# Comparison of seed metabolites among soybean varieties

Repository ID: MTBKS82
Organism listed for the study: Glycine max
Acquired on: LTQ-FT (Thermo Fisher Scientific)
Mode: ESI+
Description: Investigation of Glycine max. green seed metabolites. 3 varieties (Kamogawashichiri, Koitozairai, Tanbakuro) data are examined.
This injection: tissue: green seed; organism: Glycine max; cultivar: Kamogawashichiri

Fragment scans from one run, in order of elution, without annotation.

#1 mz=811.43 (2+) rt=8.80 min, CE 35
#,m/z,Intensity
1,666.14,15
2,667.07,5
3,680.11,62
4,681.06,14
5,722.72,15
6,723.55,4
7,727.66,6
8,728.70,4
9,736.66,100
10,737.55,19
11,788.15,17
12,788.98,4
13,792.97,3
14,793.67,6
15,994.50,4
16,1065.48,8
17,1066.58,6
18,1164.63,18
19,1165.63,10
20,1166.66,4
21,1221.60,9
22,1222.59,6

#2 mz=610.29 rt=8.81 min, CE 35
#,m/z,Intensity
1,195.16,14
2,236.25,6
3,365.22,14
4,366.25,5
5,368.28,8
6,395.38,3
7,397.16,100
8,398.25,26
9,436.24,12
10,448.30,90
11,449.27,21
12,450.37,5
13,577.28,22
14,578.43,6

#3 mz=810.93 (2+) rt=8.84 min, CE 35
#,m/z,Intensity
1,666.11,14
2,666.96,4
3,680.07,59
4,681.03,15
5,722.37,8
6,723.03,8
7,727.59,4
8,736.58,100
9,737.56,20
10,788.11,12
11,788.89,5
12,793.18,7
13,794.15,5
14,994.56,5
15,1065.54,7
16,1066.55,4
17,1164.59,21
18,1165.56,11
19,1166.54,5
20,1221.57,5
21,1222.57,7

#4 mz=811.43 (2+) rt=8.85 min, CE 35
#,m/z,Intensity
1,666.10,12
2,667.02,3
3,680.13,49
4,680.97,14
5,681.70,4
6,722.73,12
7,727.89,4
8,736.64,100
9,737.56,18
10,788.24,18
11,789.13,6
12,793.73,9
13,994.49,4
14,1065.52,9
15,1066.55,3
16,1164.56,17
17,1165.53,9
18,1166.58,4
19,1221.55,8
20,1222.54,4

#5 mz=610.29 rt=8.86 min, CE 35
#,m/z,Intensity
1,195.24,16
2,236.26,8
3,365.35,14
4,366.36,6
5,368.26,10
6,396.63,8
7,397.32,99
8,398.34,24
9,399.44,5
10,436.22,14
11,437.36,4
12,448.26,100
13,449.30,20
14,450.36,4
15,577.34,22
16,578.45,10
17,592.24,5

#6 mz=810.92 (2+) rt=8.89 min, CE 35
#,m/z,Intensity
1,665.88,11
2,666.53,7
3,679.84,39
4,680.53,31
5,681.45,5
6,722.41,8
7,723.07,8
8,727.84,6
9,736.63,100
10,737.58,18
11,788.13,16
12,788.92,4
13,793.53,7
14,994.46,5
15,1065.52,8
16,1066.61,3
17,1164.58,18
18,1165.59,13
19,1166.62,4
20,1221.61,10
21,1222.65,7

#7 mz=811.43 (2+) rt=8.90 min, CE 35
#,m/z,Intensity
1,666.11,17
2,667.15,4
3,680.09,52
4,681.04,15
5,722.70,14
6,723.59,4
7,727.76,5
8,736.65,100
9,737.64,24
10,787.91,11
11,788.71,12
12,793.15,8
13,793.93,5
14,994.52,4
15,1065.47,9
16,1066.50,5
17,1164.54,18
18,1165.61,11
19,1166.67,3
20,1221.64,8
21,1222.55,5

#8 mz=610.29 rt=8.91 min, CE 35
#,m/z,Intensity
1,195.07,16
2,236.29,7
3,365.23,13
4,368.40,10
5,369.24,4
6,396.20,4
7,397.25,96
8,398.36,20
9,399.43,5
10,434.25,4
11,436.19,12
12,448.31,100
13,449.24,24
14,450.39,5
15,577.34,20
16,578.38,7
17,592.52,3

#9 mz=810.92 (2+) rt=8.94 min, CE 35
#,m/z,Intensity
1,308.34,5
2,421.31,4
3,657.39,3
4,666.12,18
5,667.02,7
6,671.32,4
7,680.10,99
8,680.94,22
9,681.79,9
10,722.61,25
11,723.50,8
12,727.71,12
13,728.74,3
14,736.37,85
15,737.10,100
16,738.11,4
17,780.31,4
18,788.10,32
19,788.92,4
20,793.19,12
21,794.17,5
22,795.22,3
23,994.54,6
24,995.49,4
25,1065.59,13
26,1066.68,5
27,1164.55,27
28,1165.53,17
29,1166.56,6
30,1221.65,12
31,1222.64,11

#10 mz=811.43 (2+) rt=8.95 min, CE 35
#,m/z,Intensity
1,665.85,8
2,666.59,10
3,680.10,51
4,681.07,8
5,722.66,16
6,727.71,5
7,736.66,100
8,737.59,23
9,787.98,11
10,788.64,10
11,793.26,6
12,994.53,4
13,1065.54,8
14,1066.54,5
15,1164.62,20
16,1165.57,9
17,1166.46,4
18,1221.57,7
19,1222.67,5

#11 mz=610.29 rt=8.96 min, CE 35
#,m/z,Intensity
1,195.14,15
2,224.23,3
3,236.20,8
4,365.16,11
5,366.23,5
6,368.24,11
7,395.37,6
8,397.21,100
9,398.33,20
10,399.25,3
11,436.20,10
12,448.23,92
13,449.30,23
14,450.40,3
15,577.34,22
16,578.31,10
17,592.36,3

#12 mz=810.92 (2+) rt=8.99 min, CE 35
#,m/z,Intensity
1,666.12,18
2,667.02,4
3,679.85,29
4,680.68,30
5,722.63,16
6,723.42,3
7,727.60,4
8,736.65,100
9,737.61,21
10,788.06,13
11,788.97,5
12,793.24,8
13,793.94,4
14,994.40,4
15,1065.45,8
16,1066.61,6
17,1164.59,18
18,1165.57,10
19,1166.51,6
20,1221.61,9
21,1222.64,4

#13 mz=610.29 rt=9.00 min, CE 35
#,m/z,Intensity
1,195.18,16
2,224.22,3
3,236.25,8
4,365.21,14
5,366.24,5
6,368.35,10
7,380.21,4
8,395.33,4
9,396.47,8
10,397.31,97
11,398.27,24
12,399.23,4
13,436.10,10
14,448.26,100
15,449.27,25
16,450.20,4
17,577.36,23
18,578.40,10

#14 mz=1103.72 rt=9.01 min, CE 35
#,m/z,Intensity
1,339.24,8
2,485.36,12
3,486.44,9
4,487.42,5
5,504.38,6
6,536.06,3
7,607.29,7
8,608.41,5
9,632.42,6
10,633.40,3
11,647.32,24
12,648.46,6
13,665.26,100
14,666.28,47
15,667.24,9
16,745.04,5
17,746.40,5
18,834.15,3
19,859.53,5
20,875.44,4
21,892.44,20
22,893.51,10
23,970.75,5
24,1043.50,33
25,1044.50,13
26,1045.59,5
27,1083.64,32
28,1084.63,13
29,1085.71,6

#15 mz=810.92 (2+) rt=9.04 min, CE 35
#,m/z,Intensity
1,308.24,4
2,665.88,7
3,666.60,9
4,679.83,39
5,680.55,33
6,681.48,3
7,722.70,13
8,723.56,4
9,727.85,5
10,736.63,100
11,737.56,15
12,788.19,14
13,789.12,5
14,793.17,7
15,794.07,3
16,994.57,5
17,1065.55,9
18,1066.61,4
19,1164.64,19
20,1165.59,10
21,1221.60,9
22,1222.59,7

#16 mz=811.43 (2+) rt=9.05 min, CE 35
#,m/z,Intensity
1,665.88,10
2,666.61,7
3,679.85,38
4,680.64,31
5,722.66,12
6,727.89,6
7,736.59,100
8,737.57,21
9,788.12,16
10,788.99,4
11,793.31,7
12,794.22,4
13,1065.50,7
14,1066.63,5
15,1164.55,20
16,1165.57,11
17,1166.66,4
18,1221.66,6
19,1222.62,5

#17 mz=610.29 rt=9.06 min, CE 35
#,m/z,Intensity
1,195.12,11
2,236.08,7
3,365.24,15
4,366.17,4
5,368.30,10
6,395.32,4
7,397.25,98
8,398.31,28
9,399.34,4
10,436.20,14
11,437.24,5
12,448.29,100
13,449.29,23
14,577.31,25
15,578.40,7
16,592.48,4

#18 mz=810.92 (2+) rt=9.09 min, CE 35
#,m/z,Intensity
1,308.23,3
2,666.09,19
3,667.08,4
4,680.08,61
5,680.88,10
6,681.56,3
7,722.60,15
8,723.40,4
9,727.64,5
10,728.54,4
11,736.63,100
12,737.43,13
13,738.06,5
14,788.11,12
15,789.13,3
16,792.84,4
17,793.61,5
18,994.55,4
19,1065.54,9
20,1066.56,4
21,1164.58,15
22,1165.63,10
23,1166.68,4
24,1221.54,8
25,1222.54,5

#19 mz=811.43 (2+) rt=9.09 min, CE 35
#,m/z,Intensity
1,308.34,4
2,666.10,16
3,667.02,5
4,680.06,52
5,681.12,8
6,722.40,11
7,723.10,8
8,727.84,6
9,736.65,100
10,737.57,21
11,788.03,13
12,788.68,9
13,793.29,8
14,794.24,4
15,994.60,4
16,1065.51,9
17,1066.59,4
18,1164.56,21
19,1165.52,11
20,1166.53,3
21,1221.56,6
22,1222.59,8

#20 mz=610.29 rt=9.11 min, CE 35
#,m/z,Intensity
1,195.20,17
2,236.23,9
3,348.23,4
4,365.21,14
5,366.32,4
6,368.26,11
7,395.34,4
8,396.59,8
9,397.30,96
10,398.27,22
11,399.39,3
12,436.32,13
13,448.30,100
14,449.28,23
15,577.25,23
16,578.44,7
17,591.38,3
18,592.39,4
19,593.51,3

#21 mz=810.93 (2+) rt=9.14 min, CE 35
#,m/z,Intensity
1,308.27,5
2,456.25,3
3,538.33,3
4,666.12,26
5,666.90,8
6,679.84,60
7,680.55,51
8,681.42,5
9,722.36,20
10,723.09,22
11,727.63,6
12,728.27,5
13,736.38,100
14,737.09,93
15,738.03,7
16,788.17,28
17,788.95,8
18,793.25,13
19,794.08,8
20,994.58,7
21,995.61,3
22,1065.60,12
23,1066.57,9
24,1164.61,30
25,1165.58,23
26,1166.60,10
27,1221.69,14
28,1222.78,9
29,1223.45,3

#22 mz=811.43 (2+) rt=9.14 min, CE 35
#,m/z,Intensity
1,666.14,23
2,667.15,4
3,680.12,53
4,681.08,15
5,722.69,19
6,723.58,4
7,727.89,6
8,736.61,100
9,737.52,24
10,788.11,14
11,793.32,9
12,994.50,6
13,1065.61,9
14,1066.76,4
15,1164.59,18
16,1165.61,11
17,1166.69,3
18,1221.57,10
19,1222.72,7

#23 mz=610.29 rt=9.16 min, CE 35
#,m/z,Intensity
1,195.25,15
2,236.23,8
3,365.34,12
4,366.41,5
5,368.29,11
6,396.21,3
7,397.24,100
8,398.36,24
9,436.30,13
10,448.24,92
11,449.23,21
12,577.38,26
13,578.45,6
14,592.36,4

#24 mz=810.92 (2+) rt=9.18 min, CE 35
#,m/z,Intensity
1,308.31,4
2,666.13,17
3,667.08,6
4,671.23,3
5,680.11,62
6,681.12,9
7,722.46,12
8,723.16,11
9,727.61,5
10,736.57,100
11,737.53,24
12,787.94,13
13,788.59,5
14,792.92,3
15,793.66,7
16,994.46,5
17,995.36,4
18,1065.55,9
19,1066.52,4
20,1164.51,20
21,1165.57,14
22,1166.65,6
23,1221.67,8
24,1222.56,5

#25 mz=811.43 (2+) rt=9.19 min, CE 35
#,m/z,Intensity
1,308.35,4
2,666.20,19
3,680.10,58
4,681.02,12
5,722.58,15
6,723.59,4
7,727.98,5
8,736.69,100
9,737.59,22
10,788.13,18
11,793.13,7
12,994.43,4
13,1065.55,6
14,1066.54,6
15,1164.55,20
16,1165.53,13
17,1166.63,4
18,1221.63,7
19,1222.72,6

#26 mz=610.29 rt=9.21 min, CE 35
#,m/z,Intensity
1,195.21,14
2,236.19,7
3,365.28,12
4,366.36,6
5,368.28,10
6,397.26,96
7,398.31,25
8,399.42,3
9,436.30,13
10,437.43,3
11,448.22,100
12,449.25,24
13,577.27,23
14,578.38,9
15,592.29,4

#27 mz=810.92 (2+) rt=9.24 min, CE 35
#,m/z,Intensity
1,665.82,7
2,666.59,9
3,679.79,26
4,680.55,31
5,681.57,5
6,722.36,6
7,723.10,8
8,727.99,6
9,736.66,100
10,737.63,11
11,788.23,14
12,792.93,4
13,793.75,6
14,994.56,3
15,1065.49,6
16,1066.57,5
17,1164.63,16
18,1165.59,11
19,1166.50,4
20,1221.69,10
21,1222.70,6

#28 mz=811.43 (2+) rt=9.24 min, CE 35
#,m/z,Intensity
1,308.23,4
2,666.17,15
3,679.96,38
4,680.62,25
5,681.49,3
6,722.69,18
7,723.70,4
8,727.97,8
9,736.69,100
10,737.56,17
11,787.88,13
12,788.58,15
13,793.17,6
14,794.01,7
15,994.48,6
16,995.45,4
17,1065.55,9
18,1066.58,5
19,1164.55,20
20,1165.53,10
21,1166.53,5
22,1221.76,11

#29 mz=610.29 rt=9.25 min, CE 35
#,m/z,Intensity
1,174.17,4
2,195.14,14
3,236.18,9
4,365.34,11
5,366.29,4
6,368.10,11
7,369.23,3
8,395.40,3
9,396.50,8
10,397.30,100
11,398.30,24
12,399.30,4
13,434.32,3
14,436.23,11
15,448.29,92
16,449.29,27
17,450.27,5
18,577.30,20
19,578.44,7
20,592.42,3

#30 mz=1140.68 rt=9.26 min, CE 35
#,m/z,Intensity
1,1011.64,3
2,1053.87,4
3,1081.68,100
4,1082.72,46
5,1083.67,27
6,1084.72,6
7,1111.70,5
8,1121.71,42
9,1122.71,27
10,1123.72,13
11,1124.69,4

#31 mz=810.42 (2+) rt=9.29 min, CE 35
#,m/z,Intensity
1,308.31,4
2,666.13,18
3,680.14,72
4,681.11,11
5,722.69,17
6,723.41,4
7,727.62,7
8,736.67,100
9,737.60,25
10,788.11,15
11,788.99,5
12,793.20,9
13,794.12,5
14,994.33,3
15,995.62,3
16,1065.55,11
17,1066.52,4
18,1164.54,19
19,1165.57,14
20,1166.62,5
21,1221.60,8
22,1222.70,7

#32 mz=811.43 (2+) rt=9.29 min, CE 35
#,m/z,Intensity
1,665.93,9
2,666.60,12
3,679.87,33
4,680.54,34
5,681.45,4
6,722.63,18
7,727.56,5
8,736.65,100
9,737.64,13
10,788.10,14
11,789.07,4
12,793.17,5
13,994.57,6
14,1065.56,7
15,1066.50,4
16,1164.58,18
17,1165.64,11
18,1166.67,4
19,1221.53,6
20,1222.63,5

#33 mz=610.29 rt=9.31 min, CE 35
#,m/z,Intensity
1,195.07,17
2,224.28,3
3,236.29,10
4,336.42,3
5,365.22,14
6,366.27,5
7,368.32,10
8,396.52,9
9,397.30,100
10,398.32,21
11,399.28,4
12,434.32,3
13,436.23,13
14,448.31,94
15,449.29,24
16,450.33,5
17,577.35,24
18,578.45,10

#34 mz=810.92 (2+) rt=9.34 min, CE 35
#,m/z,Intensity
1,666.09,16
2,667.11,5
3,671.18,3
4,679.54,4
5,680.14,57
6,681.17,12
7,722.67,13
8,727.66,6
9,736.62,100
10,737.60,19
11,788.13,14
12,789.23,3
13,793.52,10
14,994.50,5
15,1065.64,6
16,1066.64,4
17,1164.60,18
18,1165.58,11
19,1221.62,8
20,1222.74,7

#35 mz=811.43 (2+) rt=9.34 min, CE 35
#,m/z,Intensity
1,665.91,9
2,666.60,14
3,671.40,3
4,680.07,49
5,680.95,14
6,681.76,4
7,722.35,6
8,723.12,11
9,727.96,8
10,736.56,100
11,737.55,19
12,787.84,11
13,788.45,6
14,789.19,4
15,793.11,4
16,1065.58,5
17,1066.74,4
18,1164.51,16
19,1165.53,12
20,1166.45,4
21,1221.55,8
22,1222.80,5

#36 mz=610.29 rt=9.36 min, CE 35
#,m/z,Intensity
1,195.12,15
2,224.14,4
3,236.21,8
4,365.19,12
5,366.30,5
6,368.30,12
7,369.29,4
8,395.29,5
9,396.58,8
10,397.30,100
11,398.24,27
12,434.29,3
13,436.26,12
14,437.27,4
15,448.30,92
16,449.32,22
17,450.32,5
18,577.29,22
19,578.38,9

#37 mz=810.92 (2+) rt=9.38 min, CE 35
#,m/z,Intensity
1,308.39,5
2,666.05,19
3,667.06,7
4,680.09,69
5,681.09,10
6,722.65,18
7,723.78,3
8,728.16,4
9,736.60,100
10,737.45,17
11,738.12,6
12,787.88,10
13,788.49,9
14,793.08,8
15,793.85,6
16,994.48,4
17,995.58,4
18,1065.43,10
19,1066.58,7
20,1164.60,21
21,1165.65,11
22,1166.73,5
23,1221.62,9
24,1222.72,6

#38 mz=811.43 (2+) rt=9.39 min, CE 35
#,m/z,Intensity
1,308.22,4
2,665.81,7
3,666.50,10
4,667.19,4
5,680.09,59
6,681.09,11
7,682.18,3
8,722.67,11
9,723.55,3
10,728.15,4
11,736.63,100
12,737.59,18
13,788.14,14
14,789.14,5
15,793.26,5
16,794.15,4
17,994.54,4
18,1065.50,8
19,1066.48,5
20,1164.57,22
21,1165.59,12
22,1221.56,7
23,1222.60,5

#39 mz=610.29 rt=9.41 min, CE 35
#,m/z,Intensity
1,195.19,18
2,236.15,7
3,365.24,13
4,366.32,4
5,368.18,7
6,396.72,9
7,397.34,89
8,398.30,28
9,434.31,4
10,436.19,14
11,448.24,100
12,449.29,24
13,450.27,4
14,577.33,23
15,578.35,6
16,592.31,3

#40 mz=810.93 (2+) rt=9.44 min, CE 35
#,m/z,Intensity
1,308.28,3
2,421.34,3
3,456.23,3
4,538.34,3
5,555.36,4
6,666.19,30
7,666.93,5
8,671.11,3
9,671.80,4
10,679.84,58
11,680.55,54
12,681.36,5
13,722.43,13
14,723.21,13
15,727.76,8
16,728.47,4
17,736.35,97
18,737.07,100
19,738.08,6
20,788.09,32
21,789.04,7
22,789.90,4
23,793.19,11
24,793.98,8
25,994.51,8
26,995.52,5
27,1065.54,19
28,1066.53,6
29,1164.54,35
30,1165.62,17
31,1166.62,7
32,1221.52,14
33,1222.57,12
34,1223.65,4
